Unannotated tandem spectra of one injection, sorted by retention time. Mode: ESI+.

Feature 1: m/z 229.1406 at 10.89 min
strong (>30%): 229.141
medium (5-30%): 82.065 119.972 121.077 149.086 173.162 184.828 184.924
weak (<5%): 134.074 147.951 211.132

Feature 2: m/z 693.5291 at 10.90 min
strong (>30%): 693.532
medium (5-30%): 691.490
weak (<5%): 82.946 133.100 138.061 155.019 173.008 195.067 211.029 316.893 324.245 467.014 488.285 550.140 644.493 690.448 691.437 691.785

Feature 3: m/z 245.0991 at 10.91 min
strong (>30%): 245.101
medium (5-30%): 124.087 162.909 176.028 206.147

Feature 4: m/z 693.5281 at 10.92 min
strong (>30%): 693.527
medium (5-30%): 689.808 690.496 691.531
weak (<5%): 133.061 137.006 173.139 184.889 208.910 255.230 273.695 393.104 405.966 528.278 670.968 686.438 687.949 689.960

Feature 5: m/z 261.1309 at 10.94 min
strong (>30%): 261.132
medium (5-30%): 182.070
weak (<5%): 80.947 90.974 117.959 158.084 187.116 190.092 193.929 218.138 219.145 225.835 227.080 232.923 233.901 234.899

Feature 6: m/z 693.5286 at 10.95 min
strong (>30%): 693.529
medium (5-30%): 686.458 690.447 691.449 691.518
weak (<5%): 125.031 190.907 209.012 216.034 353.026 398.758 399.339 416.693 453.040 457.011 515.139 579.894 690.540

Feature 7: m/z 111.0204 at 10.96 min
strong (>30%): 88.006 97.009 98.008 100.011 106.014 107.014 109.020
medium (5-30%): 79.002 101.055

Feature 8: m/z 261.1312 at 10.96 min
strong (>30%): 261.132
weak (<5%): 125.090 153.065 178.104 189.100 202.135 220.099 240.883

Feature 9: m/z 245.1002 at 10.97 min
strong (>30%): 124.086 129.086 160.046 162.906 167.985 186.885 202.994 217.107
medium (5-30%): 171.088 183.175

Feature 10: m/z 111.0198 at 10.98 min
strong (>30%): 97.009 106.015 109.017
medium (5-30%): 87.003 88.004 98.012 100.009 100.114 101.010 105.914 106.080 106.130
weak (<5%): 100.058

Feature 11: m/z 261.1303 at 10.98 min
strong (>30%): 261.133
medium (5-30%): 228.048
weak (<5%): 184.895 185.092 222.881 227.048 232.132 233.890 259.112 259.286

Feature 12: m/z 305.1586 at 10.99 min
strong (>30%): 305.156
medium (5-30%): 97.099 107.968 131.000 138.908 162.906 171.014 190.013 212.236 239.025 262.837 303.131 303.177

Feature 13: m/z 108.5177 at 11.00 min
strong (>30%): 80.939 98.013 106.015 107.017

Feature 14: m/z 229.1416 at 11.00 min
strong (>30%): 108.046 229.143
medium (5-30%): 78.999 90.976 120.981 122.087 159.969 161.106 163.960 184.891 187.036 187.120 189.116 200.973 211.098 211.126 212.159 213.035

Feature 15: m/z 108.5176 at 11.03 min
strong (>30%): 80.940 97.948

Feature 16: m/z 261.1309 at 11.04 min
strong (>30%): 261.133
medium (5-30%): 80.947 217.170
weak (<5%): 121.059 184.879 239.989 259.114

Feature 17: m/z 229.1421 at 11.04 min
strong (>30%): 229.142
medium (5-30%): 108.040 148.086 149.075 184.897 204.962
weak (<5%): 93.055 95.948 118.967 188.139 189.118

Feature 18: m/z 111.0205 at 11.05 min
strong (>30%): 88.005 97.010 106.014
medium (5-30%): 87.005 89.001 98.008 109.018

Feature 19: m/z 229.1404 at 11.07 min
strong (>30%): 229.141
medium (5-30%): 108.044 116.946 149.072 172.107 181.979 186.951 203.009 203.144
weak (<5%): 173.021

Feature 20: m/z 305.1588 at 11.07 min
strong (>30%): 305.156
medium (5-30%): 91.052 107.961 138.903 163.908 212.237 222.863 223.909 235.884 260.044 269.866 298.915 303.108 303.146
weak (<5%): 303.199

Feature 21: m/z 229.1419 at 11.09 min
strong (>30%): 229.142
medium (5-30%): 84.055 119.977 123.083 161.003 173.081 178.964 185.107 186.932 190.106 211.097 211.126 226.260
weak (<5%): 105.937 162.008

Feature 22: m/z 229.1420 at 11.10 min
strong (>30%): 229.141
medium (5-30%): 108.047 119.977 133.080 149.070 163.969 164.969 184.890 186.984 211.123
weak (<5%): 88.112 129.967 133.175 162.906 188.134 207.088 211.930 214.097

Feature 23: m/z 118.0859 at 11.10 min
strong (>30%): 118.083
medium (5-30%): 113.942

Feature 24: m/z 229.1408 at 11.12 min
strong (>30%): 229.141
medium (5-30%): 108.044 119.974 164.026 188.126 200.973 211.126
weak (<5%): 155.976 163.965 181.957 190.117

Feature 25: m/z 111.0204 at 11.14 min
strong (>30%): 97.010 106.016 109.019
medium (5-30%): 88.006 91.090 98.010 100.014

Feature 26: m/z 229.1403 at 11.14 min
strong (>30%): 229.140
medium (5-30%): 108.045 125.078 175.150
weak (<5%): 118.970 119.976 182.063 189.112 206.021 212.093

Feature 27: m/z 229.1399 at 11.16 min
strong (>30%): 229.142
medium (5-30%): 85.986 118.955 152.114 163.935 184.893 189.118 192.114 211.132
weak (<5%): 182.943 188.946

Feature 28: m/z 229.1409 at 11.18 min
strong (>30%): 229.141
medium (5-30%): 108.048 119.968 120.963 189.114 206.912 211.131
weak (<5%): 163.968 184.894

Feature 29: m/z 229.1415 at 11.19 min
strong (>30%): 229.142
medium (5-30%): 108.044 159.970 163.962 169.081 187.121 211.138
weak (<5%): 122.060 130.085 145.935 149.075 181.980 183.975 189.100 204.944 227.142

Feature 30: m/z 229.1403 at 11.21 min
strong (>30%): 229.141
medium (5-30%): 94.065 108.046 142.989 174.088 181.979 183.065 184.076 207.145 212.132
weak (<5%): 186.980 211.103

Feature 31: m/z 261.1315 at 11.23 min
strong (>30%): 261.131
weak (<5%): 80.948 128.084 177.088 179.067 182.048 196.985 214.108 221.077 236.896 243.174 251.904

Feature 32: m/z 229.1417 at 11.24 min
strong (>30%): 229.140
medium (5-30%): 81.001 102.053 108.046 119.977 136.057 145.065 149.064 149.083 159.098 161.097 170.061 189.116 202.899
weak (<5%): 80.946 165.085

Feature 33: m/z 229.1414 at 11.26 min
strong (>30%): 229.143
medium (5-30%): 80.052 119.975 177.019 177.957 186.987 187.059 189.101
weak (<5%): 184.842 184.884 190.909 202.895 204.994

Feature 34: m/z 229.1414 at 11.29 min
strong (>30%): 229.140
medium (5-30%): 83.015 149.075 169.088 170.070 184.891 200.974 204.985 212.110

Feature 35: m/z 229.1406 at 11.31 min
strong (>30%): 229.141
medium (5-30%): 142.989 149.056 173.080 182.894 186.984 201.102
weak (<5%): 148.089 172.080 184.879 212.128

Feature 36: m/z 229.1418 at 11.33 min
strong (>30%): 229.140
medium (5-30%): 108.044 163.965
weak (<5%): 109.044 115.973 142.997 155.971 162.906 170.062 184.882 185.102 200.972 211.125 213.101

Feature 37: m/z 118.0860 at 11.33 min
strong (>30%): 116.973 118.087
medium (5-30%): 117.106 117.957 118.009

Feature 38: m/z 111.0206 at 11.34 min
strong (>30%): 88.004 89.004 97.010 106.014 109.017
medium (5-30%): 78.002 78.999 98.009 99.050 100.013 100.936 100.957 105.119

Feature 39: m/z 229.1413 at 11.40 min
strong (>30%): 229.141
medium (5-30%): 108.047 118.035 146.107 148.089 181.979 184.890 186.982
weak (<5%): 107.969 121.972 173.088 182.891 202.128

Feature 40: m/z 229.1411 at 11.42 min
strong (>30%): 229.142
medium (5-30%): 108.045 121.973 145.959 163.000
weak (<5%): 140.146 163.963 174.062 186.977

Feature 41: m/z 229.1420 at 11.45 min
strong (>30%): 229.140
medium (5-30%): 108.045 148.088 161.971 163.964 168.058 189.143 204.955 204.980
weak (<5%): 131.973 188.116 188.926

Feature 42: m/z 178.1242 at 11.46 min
strong (>30%): 178.123
medium (5-30%): 96.043 119.050 125.068 150.099 153.940
weak (<5%): 172.976

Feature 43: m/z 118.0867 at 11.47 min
strong (>30%): 118.085
medium (5-30%): 94.801

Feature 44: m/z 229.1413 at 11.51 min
strong (>30%): 229.141
medium (5-30%): 86.094 149.071 160.078 184.886 189.117 211.125
weak (<5%): 108.044 129.974 151.015 154.976 165.959 188.120

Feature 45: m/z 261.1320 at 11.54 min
strong (>30%): 90.980 119.048 176.143 202.047 202.132 240.001 251.914

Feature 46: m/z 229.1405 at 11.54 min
strong (>30%): 229.141
medium (5-30%): 82.064 108.044 188.973 189.114 205.023 212.121
weak (<5%): 101.968 133.065 169.057 190.102 212.148

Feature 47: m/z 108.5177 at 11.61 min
strong (>30%): 98.946 106.013 108.516

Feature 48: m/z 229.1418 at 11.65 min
strong (>30%): 229.140
medium (5-30%): 119.978 141.993 151.991 162.992 186.983 190.110 208.920 225.066
weak (<5%): 173.073 200.194 201.826

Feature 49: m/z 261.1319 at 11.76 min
strong (>30%): 261.130
weak (<5%): 92.980 177.994 184.887 199.064 203.059 220.147 227.054 245.150 249.909

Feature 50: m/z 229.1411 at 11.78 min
strong (>30%): 229.143
medium (5-30%): 90.976 108.046 160.002 189.119
weak (<5%): 107.060 135.127 145.954 149.075 155.969 163.945 170.958 188.977 211.114

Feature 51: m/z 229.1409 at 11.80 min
strong (>30%): 229.141
medium (5-30%): 118.966 119.975 145.958 146.957 148.091 149.074 153.142 163.977 168.029 186.991 189.112 211.123
weak (<5%): 104.950 148.143

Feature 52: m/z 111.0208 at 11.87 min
strong (>30%): 88.006 97.010
medium (5-30%): 88.086 89.001 98.004 100.950 106.013 107.011 108.013 109.014

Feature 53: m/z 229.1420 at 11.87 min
strong (>30%): 229.142
medium (5-30%): 80.941 108.045 163.966 178.060 184.885 186.988 211.126
weak (<5%): 99.007 118.967 121.948 123.119 189.120

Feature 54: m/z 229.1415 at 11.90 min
strong (>30%): 229.141
medium (5-30%): 148.089 211.127
weak (<5%): 90.975 108.045 119.972 162.994 178.961 186.975 187.975 188.113 189.120 200.973 201.104 210.814 211.104 212.082

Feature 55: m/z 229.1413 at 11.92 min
strong (>30%): 229.140
medium (5-30%): 142.987
weak (<5%): 90.976 108.043 109.043 148.059 158.969 163.008 181.979 184.886 186.979 188.120 188.979 211.136

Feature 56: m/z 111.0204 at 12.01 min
strong (>30%): 97.010 106.015
medium (5-30%): 96.011 98.009 98.949 100.009 107.010

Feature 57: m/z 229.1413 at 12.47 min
strong (>30%): 229.141
medium (5-30%): 87.973 163.049 163.966 181.991 189.114 211.129
weak (<5%): 80.940 108.045 119.972 124.086 126.945 173.081 212.248

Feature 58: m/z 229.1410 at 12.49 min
strong (>30%): 229.141
medium (5-30%): 121.972 122.142 150.066 163.964 172.085 181.981
weak (<5%): 108.038 119.976 145.952 146.954 147.095 186.986 188.911 189.112 205.957 211.108 213.107

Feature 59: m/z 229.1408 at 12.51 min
strong (>30%): 229.141
medium (5-30%): 169.087 184.889 186.978 211.123
weak (<5%): 121.069 142.987 181.971 188.119 188.978 200.082

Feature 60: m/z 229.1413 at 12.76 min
strong (>30%): 229.142
medium (5-30%): 108.046 119.974 120.973 137.109 142.990 160.087 160.975 169.007 173.088 177.063 186.981 188.137 206.006 211.127
weak (<5%): 163.965 189.113 204.991

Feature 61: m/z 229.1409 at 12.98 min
strong (>30%): 229.140
medium (5-30%): 80.050 96.042 141.982 142.991 149.096 161.014 163.965 186.951 186.980 189.116 211.129 212.033
weak (<5%): 117.960 126.057 187.976 204.992

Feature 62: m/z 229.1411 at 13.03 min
strong (>30%): 229.140
medium (5-30%): 108.044 145.954 186.981
weak (<5%): 118.972 119.974 133.903 148.938 149.068 163.002 163.959 171.057 175.119 181.985 189.121 202.112

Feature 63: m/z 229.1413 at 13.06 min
strong (>30%): 229.142
medium (5-30%): 108.045 148.088 211.127
weak (<5%): 119.974 132.962 143.996 144.993 163.965 165.958 171.060 172.088 182.882 184.887 186.977 189.113 205.002 218.091

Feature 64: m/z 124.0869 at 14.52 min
strong (>30%): 124.087
weak (<5%): 83.057

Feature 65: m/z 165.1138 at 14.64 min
strong (>30%): 83.061 124.087 165.115
medium (5-30%): 82.063 108.043 123.078 125.081 147.094 148.088 149.082

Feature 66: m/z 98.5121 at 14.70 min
strong (>30%): 97.009
medium (5-30%): 83.083 88.006 92.943

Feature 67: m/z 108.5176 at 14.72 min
strong (>30%): 87.002 97.009 98.014 100.014 106.014
medium (5-30%): 78.000 94.945 96.011 97.066 107.017

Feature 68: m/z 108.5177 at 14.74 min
strong (>30%): 98.013
medium (5-30%): 78.997 88.005 95.005 96.008 97.009 98.951 106.018
weak (<5%): 80.937 87.004 89.008 97.948 105.965

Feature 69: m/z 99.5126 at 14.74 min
strong (>30%): 88.005 97.010 98.008
medium (5-30%): 78.999 87.004 89.004 92.946
weak (<5%): 88.988 93.000 96.007 97.055 97.943

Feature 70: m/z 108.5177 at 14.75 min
strong (>30%): 98.014
medium (5-30%): 79.941 87.004 88.003 95.011 96.010 97.011 97.127 98.952 103.961
weak (<5%): 86.028 97.948 106.010

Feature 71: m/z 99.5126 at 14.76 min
strong (>30%): 97.010
medium (5-30%): 78.999 87.005 88.004 89.004 98.008
weak (<5%): 78.002 79.998 86.941 96.005 97.106 97.973

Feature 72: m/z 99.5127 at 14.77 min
strong (>30%): 88.004 97.010
medium (5-30%): 89.002 98.006
weak (<5%): 74.937 78.999 87.003 91.877 92.949 96.010 96.974

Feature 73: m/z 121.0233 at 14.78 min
strong (>30%): 78.931 79.020 88.027 97.029 97.131 98.007 109.019 111.020 112.984 114.963 114.981 115.961
medium (5-30%): 79.996 112.960 114.133 118.011 118.969 119.072

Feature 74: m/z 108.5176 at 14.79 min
strong (>30%): 87.004 98.013
medium (5-30%): 86.009 88.006 96.010 97.010 100.014 104.016 106.015
weak (<5%): 76.936 77.003 77.999 81.999 95.011

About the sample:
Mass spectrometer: maXis
Study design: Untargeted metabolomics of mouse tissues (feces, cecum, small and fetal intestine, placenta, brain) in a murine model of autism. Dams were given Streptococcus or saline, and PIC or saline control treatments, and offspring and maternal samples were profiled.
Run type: blank
Study: CalTech murine model autism study
